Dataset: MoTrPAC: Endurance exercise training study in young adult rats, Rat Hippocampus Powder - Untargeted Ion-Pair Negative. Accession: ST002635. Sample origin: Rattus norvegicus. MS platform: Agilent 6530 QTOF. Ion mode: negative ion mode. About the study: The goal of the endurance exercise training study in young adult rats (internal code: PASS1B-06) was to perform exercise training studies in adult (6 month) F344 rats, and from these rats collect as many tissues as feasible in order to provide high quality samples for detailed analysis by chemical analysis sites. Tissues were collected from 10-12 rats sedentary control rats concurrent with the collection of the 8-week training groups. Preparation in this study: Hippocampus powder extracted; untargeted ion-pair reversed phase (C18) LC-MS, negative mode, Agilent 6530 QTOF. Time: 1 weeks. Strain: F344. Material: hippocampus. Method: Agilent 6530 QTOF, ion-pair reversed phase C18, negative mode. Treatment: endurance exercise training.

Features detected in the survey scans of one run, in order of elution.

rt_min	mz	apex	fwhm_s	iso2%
9.33	1191.032	1.0e3	6	-
9.33	603.005	8.9e2	10	-
9.35	133.014	3.3e3	4	-
9.35	1169.053	1.1e3	6	-
9.37	664.972	1.2e3	5	-
9.37	800.028	1.2e3	7	-
9.37	593.206	9.6e2	4	-
9.37	969.047	8.5e2	5	-
9.38	705.999	3.3e3	5	-
9.38	1038.083	1.7e3	10	-
9.38	982.090	1.2e3	7	-
9.38	1003.071	9.2e2	8	-
9.38	995.290	8.8e2	6	-
9.40	819.071	3.4e3	7	-
9.40	801.100	3.3e3	7	-
9.40	778.046	1.9e3	6	-
9.40	643.116	1.8e3	7	-
9.40	823.079	1.4e3	7	-
9.40	912.110	1.3e3	14	-
9.40	995.119	1.2e3	7	-
9.40	810.171	1.1e3	5	-
9.40	837.043	8.5e2	4	-
9.42	954.134	1.8e3	8	33
9.42	975.111	1.3e3	13	-
9.42	209.031	8.7e2	7	-
9.43	535.038	3.7e3	6	-
9.43	1016.099	1.9e3	8	-
9.43	614.128	1.2e3	4	-
9.43	732.065	9.6e2	10	-
9.45	325.071	2.1e3	3	-
9.45	994.116	1.9e3	8	-
9.45	841.056	1.7e3	9	-
9.45	742.115	1.7e3	7	-
9.45	890.137	1.1e3	8	-
9.45	582.052	8.9e2	18	-
9.45	347.055	8.5e2	12	-
9.47	931.160	2.2e3	5	-
9.47	546.107	8.7e2	10	-
9.48	521.106	3.2e3	11	-
9.48	976.114	1.5e3	11	-
9.48	1044.098	1.4e3	9	-
9.48	544.086	8.8e2	13	-
9.50	499.129	2.5e3	8	-
9.50	580.057	1.7e3	10	-
9.50	284.089	1.4e3	6	-
9.50	676.091	1.2e3	14	-
9.50	740.110	1.1e3	12	-
9.52	387.044	2.4e3	13	-
9.52	998.100	1.6e3	6	-
9.52	759.113	1.5e3	9	-
9.52	915.165	1.5e3	5	-
9.52	740.116	1.4e3	6	-
9.52	937.147	1.3e3	5	-
9.52	688.061	1.3e3	8	-
9.52	505.061	1.2e3	7	-
9.52	821.051	1.1e3	6	-
9.52	1156.156	1.0e3	5	-
9.52	602.040	9.9e2	11	-
9.52	718.142	9.3e2	6	-
9.52	921.100	8.7e2	5	-
9.53	1000.110	3.5e3	6	-
9.53	1004.118	3.2e3	6	-
9.53	686.122	2.6e3	8	-
9.53	543.086	1.6e3	9	-
9.53	710.046	1.4e3	6	-
9.53	907.072	1.3e3	6	-
9.53	730.060	1.3e3	6	-
9.53	929.059	1.2e3	4	-
9.53	1026.098	1.2e3	5	-
9.53	409.022	1.1e3	9	-
9.53	831.079	1.0e3	4	-
9.53	1126.085	9.6e2	7	-
9.53	1178.147	9.6e2	5	-
9.53	978.127	8.9e2	6	-
9.53	752.131	8.6e2	11	-
9.55	612.065	2.0e3	7	-
9.55	130.052	1.7e3	11	-
9.55	1197.141	1.0e3	7	-
9.55	708.108	9.7e2	5	-
9.55	702.087	9.5e2	5	-
9.55	959.128	9.1e2	7	-
9.57	415.035	2.6e3	9	-
9.57	653.079	1.9e3	6	-
9.57	273.966	1.2e3	5	-
9.57	450.030	9.5e2	6	-
9.58	456.049	2.8e3	6	-
9.58	675.061	2.2e3	4	-
9.58	478.029	1.5e3	5	-
9.58	610.058	1.1e3	6	-
9.60	1147.146	1.7e3	5	-
9.60	974.106	1.5e3	5	-
9.60	1191.104	1.2e3	11	-
9.60	697.040	9.7e2	7	-
9.60	928.105	9.0e2	6	-
9.62	1169.127	1.7e3	4	-
9.62	996.091	1.0e3	6	-
9.62	862.056	9.7e2	9	-
9.63	832.033	2.7e3	6	-
9.63	665.022	2.6e3	8	-
9.63	1183.079	2.5e3	5	-
9.63	856.071	2.1e3	6	-
9.63	1040.043	1.8e3	54	-
9.63	662.049	1.6e3	5	-
9.63	1177.071	1.2e3	4	-
9.63	497.102	1.2e3	7	-
9.63	1170.212	1.0e3	8	-
9.63	1192.197	8.7e2	5	-
9.63	1029.058	8.6e2	5	-
9.65	135.030	3.5e3	7	-
9.65	834.088	3.2e3	5	-
9.65	878.050	1.5e3	6	-
9.65	1106.073	1.4e3	7	-
9.65	884.141	1.3e3	7	-
9.65	905.129	1.3e3	11	-
9.65	961.087	1.1e3	6	-
9.65	682.129	1.1e3	11	-
9.67	382.101	3.4e3	7	-
9.67	687.050	2.9e3	8	-
9.67	718.043	2.4e3	6	-
9.67	917.124	1.3e3	5	-
9.67	275.017	9.9e2	5	-
9.67	660.097	9.9e2	9	-
9.68	1045.052	3.8e3	7	-
9.68	672.021	3.2e3	6	-
9.68	694.003	1.9e3	6	-
9.68	968.044	1.7e3	5	-
9.68	792.129	1.6e3	12	-
9.68	801.077	1.4e3	4	-
9.68	1130.073	1.2e3	9	-
9.68	138.971	1.2e3	6	-
9.68	1006.030	1.0e3	8	-
9.68	924.006	1.0e3	5	-
9.68	740.024	9.6e2	4	-
9.68	591.095	9.0e2	6	-
9.68	1061.023	9.0e2	5	-
9.70	962.067	2.2e3	8	-
9.70	463.999	2.1e3	8	-
9.70	929.008	2.0e3	5	-
9.70	526.998	1.9e3	7	-
9.70	1108.088	1.6e3	8	-
9.70	985.053	1.1e3	5	-
9.70	548.979	1.1e3	6	-
9.70	715.986	9.9e2	7	-
9.70	632.999	9.7e2	7	-
9.70	823.058	8.9e2	5	-
9.72	402.996	2.9e3	8	-
9.72	868.002	2.7e3	6	-
9.72	678.096	1.9e3	5	-
9.72	146.966	1.3e3	4	-
9.72	889.983	1.3e3	6	-
9.72	115.004	9.5e2	8	-
9.72	828.978	8.6e2	3	-
9.73	504.079	2.7e3	6	-
9.73	639.019	2.1e3	4	-
9.73	191.021	1.0e3	13	-
9.73	777.047	9.9e2	4	-
9.75	124.008	2.1e3	6	-
9.75	561.968	1.1e3	4	-
9.75	137.038	9.6e2	6	-
9.77	1185.092	3.2e3	5	-
9.77	381.985	1.7e3	5	-
9.77	152.003	9.6e2	8	-
9.77	184.986	9.6e2	7	-
9.78	827.045	2.1e3	7	-
9.78	306.076	1.9e3	6	-
9.78	59.015	1.7e3	9	-
9.78	939.069	1.7e3	6	-
9.78	884.000	1.6e3	5	-
9.78	961.048	1.4e3	4	-
9.80	764.050	3.8e3	7	-
9.80	605.109	2.3e3	5	-
9.80	959.984	1.9e3	3	-
9.80	514.038	1.6e3	10	-
9.80	369.275	1.3e3	15	-
9.80	539.985	1.3e3	6	-
9.82	194.928	3.2e3	8	-
9.82	1107.140	2.0e3	5	-
9.82	806.048	1.7e3	4	-
9.82	709.111	1.3e3	6	-
9.82	982.009	1.2e3	7	-
9.82	529.123	1.0e3	6	-
9.83	1104.046	3.3e3	6	-
9.83	96.961	2.7e3	10	-
9.83	1126.034	1.5e3	6	-
9.83	1180.028	1.3e3	6	-
9.83	771.079	1.3e3	4	-
9.85	1048.076	3.0e3	5	-
9.85	820.916	1.6e3	4	-
9.85	847.133	1.4e3	6	-
9.85	1160.915	1.4e3	6	-
9.85	1135.108	1.4e3	7	-
9.85	458.937	8.9e2	7	-
9.87	1113.126	3.7e3	7	-
9.87	722.949	3.6e3	7	-
9.87	782.016	2.8e3	7	-
9.87	798.934	2.6e3	5	-
9.87	885.967	2.5e3	5	-
9.87	436.957	2.2e3	7	-
9.87	1084.926	1.9e3	6	-
9.87	641.206	1.8e3	7	-
